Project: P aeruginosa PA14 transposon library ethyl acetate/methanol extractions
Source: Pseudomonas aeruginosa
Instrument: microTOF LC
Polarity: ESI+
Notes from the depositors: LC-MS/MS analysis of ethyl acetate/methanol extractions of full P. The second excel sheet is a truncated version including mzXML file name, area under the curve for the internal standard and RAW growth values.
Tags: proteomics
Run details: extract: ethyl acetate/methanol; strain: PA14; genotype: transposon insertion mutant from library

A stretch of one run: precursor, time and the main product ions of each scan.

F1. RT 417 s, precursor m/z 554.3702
intense (above 40% of base peak) at m/z 554.370.
faint (below 10%) at m/z 117.091 / 233.142 / 270.186 / 283.271 / 284.151 / 286.164 / 296.203 / 297.191 / 297.323 / 313.101 / 313.187 / 332.255 / 340.333 / 510.395 / 512.384 / 520.162 / 552.670.

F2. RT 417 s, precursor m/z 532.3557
intense (above 40% of base peak) at m/z 532.358.
faint (below 10%) at m/z 81.071 / 149.132 / 175.064 / 223.130 / 258.139 / 276.161 / 292.191 / 308.125 / 340.226 / 389.270 / 403.206 / 415.361 / 419.307 / 529.414.

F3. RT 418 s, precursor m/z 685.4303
intense (above 40% of base peak) at m/z 685.432.
moderate (10-40%) at m/z 288.195.
faint (below 10%) at m/z 230.096 / 254.151 / 256.146 / 261.150 / 278.198 / 286.182 / 289.202 / 328.190 / 329.241 / 330.144 / 381.326 / 382.247 / 532.857 / 547.523 / 565.385 / 649.606.

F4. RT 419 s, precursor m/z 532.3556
intense (above 40% of base peak) at m/z 532.359.
moderate (10-40%) at m/z 200.115 / 529.391.
faint (below 10%) at m/z 120.040 / 213.133 / 242.222 / 259.246 / 276.160 / 428.256 / 489.164 / 513.438 / 525.028 / 530.373.

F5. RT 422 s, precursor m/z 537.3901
intense (above 40% of base peak) at m/z 537.396.
moderate (10-40%) at m/z 286.178 / 495.306 / 496.300.
faint (below 10%) at m/z 129.081 / 187.141 / 201.136 / 260.162 / 274.184 / 285.013 / 291.299 / 378.159 / 467.365 / 490.336 / 501.879 / 525.454 / 534.378 / 535.555.

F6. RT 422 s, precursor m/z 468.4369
intense (above 40% of base peak) at m/z 311.289 / 368.351.
moderate (10-40%) at m/z 116.059 / 172.115 / 312.304 / 369.352 / 466.328 / 468.435.
faint (below 10%) at m/z 177.137 / 184.171 / 277.795 / 322.122 / 328.310 / 329.323 / 394.382 / 427.305 / 429.326 / 465.341.

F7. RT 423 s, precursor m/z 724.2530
intense (above 40% of base peak) at m/z 683.237 / 685.440.
moderate (10-40%) at m/z 667.205 / 684.243 / 685.236 / 686.443.
faint (below 10%) at m/z 333.034 / 359.050 / 361.042 / 399.077 / 415.101 / 433.122 / 435.115 / 627.180 / 629.171 / 668.203 / 669.201 / 686.239.

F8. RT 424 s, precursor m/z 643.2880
intense (above 40% of base peak) at m/z 643.297.
moderate (10-40%) at m/z 286.186 / 489.323.
faint (below 10%) at m/z 253.077 / 277.149 / 291.115 / 294.179 / 309.135 / 376.193 / 429.315 / 475.269 / 543.612 / 601.631 / 640.435.

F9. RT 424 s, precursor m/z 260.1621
intense (above 40% of base peak) at m/z 175.062 / 260.164.
moderate (10-40%) at m/z 147.064 / 176.065 / 186.061.
faint (below 10%) at m/z 78.906 / 120.041 / 146.068 / 148.069 / 159.068 / 161.038 / 162.059 / 178.013 / 187.063 / 188.068 / 189.079 / 232.176 / 258.152.

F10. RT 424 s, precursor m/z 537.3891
intense (above 40% of base peak) at m/z 495.300 / 496.296.
moderate (10-40%) at m/z 162.075 / 234.177 / 244.152 / 258.141 / 260.183 / 271.173 / 302.192 / 311.324 / 343.139 / 370.217 / 423.366 / 466.293 / 469.395 / 497.308 / 534.422 / 534.849.

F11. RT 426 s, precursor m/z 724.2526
intense (above 40% of base peak) at m/z 685.437.
moderate (10-40%) at m/z 683.233 / 685.232 / 686.437.
faint (below 10%) at m/z 667.205 / 684.238 / 686.238.

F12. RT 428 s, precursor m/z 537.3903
intense (above 40% of base peak) at m/z 537.391.
faint (below 10%) at m/z 179.178 / 203.029 / 229.159 / 258.150 / 286.179 / 369.202.

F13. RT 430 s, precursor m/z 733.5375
intense (above 40% of base peak) at m/z 733.539.
moderate (10-40%) at m/z 591.521 / 688.428.
faint (below 10%) at m/z 135.116 / 197.015 / 227.193 / 269.170 / 351.330 / 496.277 / 537.394 / 624.250 / 687.450 / 690.465.

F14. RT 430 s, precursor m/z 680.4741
intense (above 40% of base peak) at m/z 439.199 / 495.258 / 551.324 / 607.378 / 663.447.
moderate (10-40%) at m/z 113.110 / 147.114 / 307.108 / 311.286 / 328.072 / 440.212 / 441.197 / 496.273 / 552.345 / 608.394 / 649.423 / 664.449 / 677.407.

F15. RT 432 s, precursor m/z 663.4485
intense (above 40% of base peak) at m/z 439.197 / 495.258 / 551.322.
moderate (10-40%) at m/z 383.135 / 440.201 / 496.262 / 552.326 / 607.384 / 608.385.
faint (below 10%) at m/z 307.106 / 327.070 / 363.161 / 364.156 / 384.140 / 497.269 / 553.338.

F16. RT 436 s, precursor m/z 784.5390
intense (above 40% of base peak) at m/z 122.097.
moderate (10-40%) at m/z 123.098 / 124.090.
faint (below 10%) at m/z 286.220 / 496.256 / 551.322 / 552.345 / 613.429 / 641.432.

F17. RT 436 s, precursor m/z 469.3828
intense (above 40% of base peak) at m/z 469.384.
moderate (10-40%) at m/z 172.115 / 311.296 / 328.321.
faint (below 10%) at m/z 116.059 / 286.026 / 296.205 / 312.298 / 368.353 / 427.705 / 450.328.

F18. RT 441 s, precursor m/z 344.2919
intense (above 40% of base peak) at m/z 344.291.
moderate (10-40%) at m/z 328.266 / 329.269.
faint (below 10%) at m/z 190.125 / 230.144 / 244.170 / 245.171 / 277.975 / 314.233 / 330.283 / 331.291 / 341.391 / 342.393.

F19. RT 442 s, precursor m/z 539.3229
intense (above 40% of base peak) at m/z 497.282 / 498.281.
moderate (10-40%) at m/z 286.174 / 441.229 / 442.225 / 537.390.
faint (below 10%) at m/z 235.043 / 284.164 / 362.133 / 403.165 / 440.902 / 451.423 / 491.044 / 499.284 / 516.232 / 533.125 / 535.649.

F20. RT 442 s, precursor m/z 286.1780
intense (above 40% of base peak) at m/z 186.057 / 286.181.
moderate (10-40%) at m/z 175.063 / 184.076 / 187.053 / 188.074.
faint (below 10%) at m/z 132.075 / 147.054 / 159.070 / 160.069 / 174.065 / 189.056 / 199.107 / 200.062 / 201.073 / 202.094 / 258.182 / 284.325.

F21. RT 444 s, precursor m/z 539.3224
intense (above 40% of base peak) at m/z 497.281.
moderate (10-40%) at m/z 286.179 / 498.283 / 537.396.
faint (below 10%) at m/z 122.096 / 258.151 / 260.167 / 284.163 / 385.158 / 433.179 / 441.217 / 441.376 / 458.370 / 481.289 / 495.375 / 497.846 / 499.430 / 502.408.

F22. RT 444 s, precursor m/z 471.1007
intense (above 40% of base peak) at m/z 116.054 / 172.114 / 311.294 / 368.357.
moderate (10-40%) at m/z 102.093 / 168.102 / 173.112 / 198.963 / 270.021 / 286.030 / 312.306 / 351.095 / 369.366 / 469.405 / 471.104.
faint (below 10%) at m/z 97.100 / 270.146 / 329.318.

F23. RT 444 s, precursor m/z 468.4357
intense (above 40% of base peak) at m/z 172.116 / 311.293 / 368.349.
moderate (10-40%) at m/z 102.087 / 116.052 / 173.131 / 185.178 / 286.045 / 310.312 / 312.300 / 328.319 / 370.379 / 425.354 / 428.353 / 449.312 / 465.368 / 465.769.
faint (below 10%) at m/z 189.029.

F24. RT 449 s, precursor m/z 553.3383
intense (above 40% of base peak) at m/z 497.282 / 550.626 / 551.636.
moderate (10-40%) at m/z 298.343 / 441.218 / 498.284 / 550.361.
faint (below 10%) at m/z 188.074 / 245.117 / 260.145 / 270.177 / 317.959 / 417.247 / 439.341 / 513.438 / 524.226 / 544.738 / 551.451.

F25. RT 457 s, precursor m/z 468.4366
intense (above 40% of base peak) at m/z 368.350.
moderate (10-40%) at m/z 172.112 / 311.295 / 312.291 / 328.323 / 369.356 / 465.346.
faint (below 10%) at m/z 90.974 / 116.051 / 186.181 / 197.973 / 208.072 / 286.033 / 301.220 / 329.308 / 350.339 / 419.317 / 466.410.

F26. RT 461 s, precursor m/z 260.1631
intense (above 40% of base peak) at m/z 175.060 / 260.161.
moderate (10-40%) at m/z 147.066 / 188.067 / 258.148.
faint (below 10%) at m/z 93.053 / 130.059 / 146.057 / 157.080 / 159.064 / 170.031 / 172.123 / 176.054 / 186.063 / 189.071 / 190.133 / 199.095 / 201.076.

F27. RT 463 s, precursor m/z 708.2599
intense (above 40% of base peak) at m/z 667.231 / 668.238.
moderate (10-40%) at m/z 669.234 / 670.232 / 685.240.
faint (below 10%) at m/z 271.066 / 299.026 / 333.040 / 383.083 / 415.121 / 422.993 / 433.120 / 479.068 / 611.165 / 651.205 / 652.210 / 671.188 / 705.487.

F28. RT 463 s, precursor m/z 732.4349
intense (above 40% of base peak) at m/z 526.267 / 732.432.
moderate (10-40%) at m/z 191.136 / 286.179 / 370.116 / 426.178 / 508.264 / 527.262 / 528.263.
faint (below 10%) at m/z 184.077 / 310.174 / 404.211 / 611.496 / 653.930 / 676.379 / 677.382 / 728.469 / 729.491.

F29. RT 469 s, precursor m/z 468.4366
intense (above 40% of base peak) at m/z 172.114 / 311.295 / 368.350.
moderate (10-40%) at m/z 102.092 / 116.053 / 286.023 / 312.296 / 328.317 / 329.328 / 369.348 / 466.425 / 468.433.
faint (below 10%) at m/z 85.993 / 268.293 / 273.159 / 313.299 / 329.240 / 423.296.

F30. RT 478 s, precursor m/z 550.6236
intense (above 40% of base peak) at m/z 550.620.
moderate (10-40%) at m/z 298.336 / 507.356 / 509.357.
faint (below 10%) at m/z 174.929 / 293.127 / 295.281 / 329.853 / 344.329 / 414.179 / 443.410 / 509.472 / 512.397 / 513.913 / 547.431.

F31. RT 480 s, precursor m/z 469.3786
intense (above 40% of base peak) at m/z 172.116 / 368.348.
moderate (10-40%) at m/z 84.088 / 102.090 / 150.904 / 286.039 / 311.293 / 312.309 / 328.332 / 369.348.
faint (below 10%) at m/z 256.298 / 265.959 / 287.159 / 330.327 / 354.347 / 365.436 / 412.394 / 450.417.

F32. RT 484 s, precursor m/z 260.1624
intense (above 40% of base peak) at m/z 260.159.
moderate (10-40%) at m/z 175.061 / 186.054 / 188.064.
faint (below 10%) at m/z 104.046 / 129.057 / 146.054 / 147.068 / 159.072 / 161.043 / 172.082 / 174.057 / 175.172 / 176.059 / 189.066 / 258.144.

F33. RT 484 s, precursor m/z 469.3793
intense (above 40% of base peak) at m/z 311.292 / 312.296 / 368.347 / 369.354.
moderate (10-40%) at m/z 85.067 / 172.108 / 237.020 / 287.172 / 328.319 / 370.337 / 395.339 / 413.372.
faint (below 10%) at m/z 171.121 / 173.115 / 202.165 / 354.334 / 394.339 / 466.230.
